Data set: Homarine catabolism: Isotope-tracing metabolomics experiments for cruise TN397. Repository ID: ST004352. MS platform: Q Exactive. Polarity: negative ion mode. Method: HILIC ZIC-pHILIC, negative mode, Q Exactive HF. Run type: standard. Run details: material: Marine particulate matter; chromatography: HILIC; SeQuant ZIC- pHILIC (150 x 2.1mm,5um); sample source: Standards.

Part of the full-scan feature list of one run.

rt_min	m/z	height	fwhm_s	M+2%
10.71	61.037	7.7e4	11	-
10.71	139.050	7.4e4	10	-
10.71	200.094	5.5e4	9	-
10.71	95.060	4.6e4	6	-
10.73	121.029	2.0e5	42	-
10.73	93.000	3.9e4	14	-
10.74	257.034	3.1e5	10	-
10.74	144.056	1.7e5	6	-
10.74	61.027	1.2e5	19	-
10.74	223.028	7.0e4	8	-
10.74	150.030	6.6e4	22	-
10.74	151.051	5.9e4	19	-
10.74	158.072	5.8e4	4	-
10.76	214.081	9.6e4	16	-
10.77	203.053	5.7e4	8	-
10.77	121.059	4.2e4	8	-
10.79	244.067	2.4e5	11	-
10.79	183.075	1.0e5	9	-
10.79	112.014	5.5e4	87	-
10.80	217.048	3.0e5	12	-
10.80	219.045	1.1e5	12	-
10.83	182.075	3.1e5	12	-
10.83	137.046	5.2e4	7	-
10.83	94.040	4.9e4	8	-
10.85	61.017	3.7e5	14	-
10.85	336.097	3.0e5	10	-
10.85	221.051	8.4e4	10	-
10.85	155.017	5.9e4	16	-
10.85	110.024	5.2e4	30	-
10.85	211.912	4.3e4	21	-
10.87	228.070	5.9e4	6	-
10.87	115.003	5.2e4	13	-
10.87	85.040	3.8e4	12	-
10.88	210.078	7.0e4	63	-
10.88	78.966	6.2e4	39	-
10.88	91.039	4.8e4	57	-
10.88	162.078	4.6e4	5	-
10.90	578.188	1.1e5	13	-
10.90	327.984	1.0e5	14	-
10.90	185.083	4.6e4	21	-
10.90	322.115	4.0e4	14	-
10.90	203.094	3.9e4	7	-
10.91	183.067	5.9e4	17	-
10.91	309.044	5.6e4	6	-
10.91	117.091	5.4e4	43	-
10.91	171.139	4.8e4	6	-
10.91	158.047	4.1e4	6	-
10.93	120.019	6.6e4	7	-
10.93	175.999	6.4e4	9	-
10.94	91.021	2.4e5	44	-
10.94	193.998	1.4e5	13	-
10.96	76.987	1.9e5	9	-
10.96	61.043	6.1e4	26	-
10.96	95.060	5.3e4	5	-
10.97	226.887	3.9e4	11	-
10.99	117.928	6.1e4	28	-
11.06	165.078	5.9e4	74	-
11.06	139.050	4.6e4	11	-
11.06	142.040	3.8e4	7	-
11.08	293.045	1.5e5	11	-
11.08	162.078	7.0e4	6	-
11.10	118.050	3.8e5	6	-
11.10	61.017	3.6e5	11	-
11.11	158.030	5.1e4	22	-
11.11	197.055	4.3e4	9	-
11.13	214.081	9.1e4	24	-
11.13	171.138	4.9e4	22	-
11.13	78.918	4.9e4	34	-
11.13	77.968	4.2e4	6	-
11.13	228.070	3.9e4	13	-
11.14	80.916	6.8e4	17	-
11.14	194.939	4.0e4	9	-
11.16	122.035	2.6e5	8	-
11.16	191.093	4.0e4	9	-
11.17	144.975	4.7e4	9	-
11.17	174.962	4.0e4	14	-
11.22	165.019	1.8e5	25	-
11.24	116.024	1.1e5	17	-
11.25	169.098	4.9e4	47	-
11.25	94.004	4.8e4	17	-
11.25	93.000	4.7e4	11	-
11.25	146.054	4.5e4	12	-
11.28	122.035	2.8e5	5	-
11.28	84.027	6.2e4	35	-
11.28	174.067	6.0e4	10	-
11.28	115.050	4.6e4	21	-
11.28	227.057	4.1e4	9	-
11.30	158.047	7.4e4	11	-
11.30	200.094	5.4e4	31	-
11.30	148.062	5.1e4	15	-
11.30	204.089	4.6e4	16	-
11.30	94.040	4.4e4	15	-
11.31	134.981	6.7e4	25	-
11.33	160.062	6.7e4	18	-
11.33	110.024	4.7e4	4	-
11.33	194.939	4.0e4	7	-
11.34	61.005	6.4e4	8	-
11.34	228.070	6.1e4	21	-
11.34	228.089	5.3e4	34	-
11.34	115.003	4.2e4	17	-
11.36	61.027	7.4e4	18	-
11.36	85.040	5.2e4	7	-
11.38	61.002	2.5e5	5	-
11.39	173.957	2.0e5	35	-
11.39	174.954	1.4e5	32	-
11.41	232.925	1.2e5	30	-
11.41	212.938	6.0e4	14	-
11.41	256.236	4.4e4	19	-
11.42	148.051	4.4e5	5	-
11.42	121.051	3.7e5	16	-
11.42	133.051	3.4e5	17	-
11.42	159.067	3.3e5	5	-
11.42	150.066	3.1e5	21	-
11.42	122.035	3.1e5	22	-
11.42	95.024	2.9e5	21	-
11.42	107.024	2.6e5	20	-
11.42	65.997	2.4e5	13	-
11.42	162.067	2.1e5	6	-
11.42	175.062	2.0e5	5	-
11.42	186.078	2.0e5	5	-
11.42	116.024	1.5e5	5	-
11.42	84.019	1.4e5	6	-
11.42	160.051	1.1e5	5	-
11.42	123.019	9.7e4	7	-
11.42	161.083	9.4e4	20	-
11.42	140.046	9.2e4	28	-
11.42	166.062	9.2e4	5	-
11.42	138.030	8.6e4	24	-
11.42	185.083	7.1e4	4	-
11.42	152.970	7.0e4	27	-
11.42	214.080	6.7e4	18	-
11.42	310.903	6.6e4	12	-
11.42	155.946	6.4e4	38	-
11.42	95.060	5.3e4	44	-
11.42	115.029	5.2e4	20	-
11.42	196.062	5.1e4	12	-
11.42	225.089	4.8e4	13	-
11.42	239.106	4.1e4	10	-
11.44	131.035	3.5e5	6	-
11.44	134.035	3.4e5	16	-
11.44	108.019	2.1e5	5	-
11.44	189.078	1.2e5	6	-
11.44	108.056	1.2e5	15	-
11.44	89.013	1.1e5	7	-
11.44	139.050	9.3e4	10	-
11.44	150.030	7.9e4	44	-
11.44	93.045	4.7e4	18	-
11.44	159.030	4.4e4	8	-
11.45	120.019	7.6e4	34	-
11.45	77.968	6.4e4	19	-
11.45	156.056	6.2e4	37	-
11.45	78.966	5.1e4	16	-
11.45	158.072	4.8e4	13	-
11.45	204.089	4.0e4	6	-
11.45	146.054	3.9e4	12	-
11.48	156.943	5.6e4	42	-
11.48	171.138	3.8e4	17	-
11.50	96.984	1.1e5	175	-
11.50	188.094	4.5e4	12	-
11.50	176.057	3.8e4	13	-
11.52	186.025	8.2e4	11	-
11.52	147.029	6.5e4	99	-
11.52	117.928	4.5e4	16	-
11.53	96.976	4.4e5	8	-
11.53	168.027	4.4e4	8	-
11.53	99.008	4.3e4	7	-
11.53	134.046	4.3e4	6	-
11.55	66.009	3.9e5	4	-
11.55	187.062	1.4e5	4	-
11.55	184.062	8.4e4	8	-
11.55	201.078	7.6e4	31	-
11.55	107.037	7.5e4	17	-
11.55	92.032	7.3e4	38	-
11.55	137.046	6.9e4	17	-
11.55	191.057	6.1e4	15	-
11.55	174.067	5.6e4	17	-
11.55	174.078	5.2e4	23	-
11.55	126.030	4.7e4	7	-
11.55	115.014	4.6e4	8	-
11.56	99.055	4.0e4	12	-
11.58	115.003	4.2e4	6	-
11.59	102.055	1.6e5	19	-
11.59	243.018	1.5e5	8	-
11.59	127.013	4.0e4	8	-
11.61	98.006	2.4e5	12	-
11.61	228.081	1.8e5	12	-
11.61	96.959	8.1e4	16	-
11.61	154.061	5.9e4	37	-
11.61	116.034	4.9e4	8	-
11.61	133.984	3.8e4	15	-
11.64	76.987	2.2e5	5	-
11.64	185.083	4.7e4	11	-
11.64	94.004	4.7e4	17	-
11.65	157.061	1.8e5	9	-
11.65	347.060	6.8e4	20	-
11.67	225.089	5.4e4	29	-
11.68	85.040	4.6e4	10	-
11.70	203.093	5.9e4	16	-
11.72	61.027	1.0e5	32	-
11.73	61.004	5.8e4	6	-
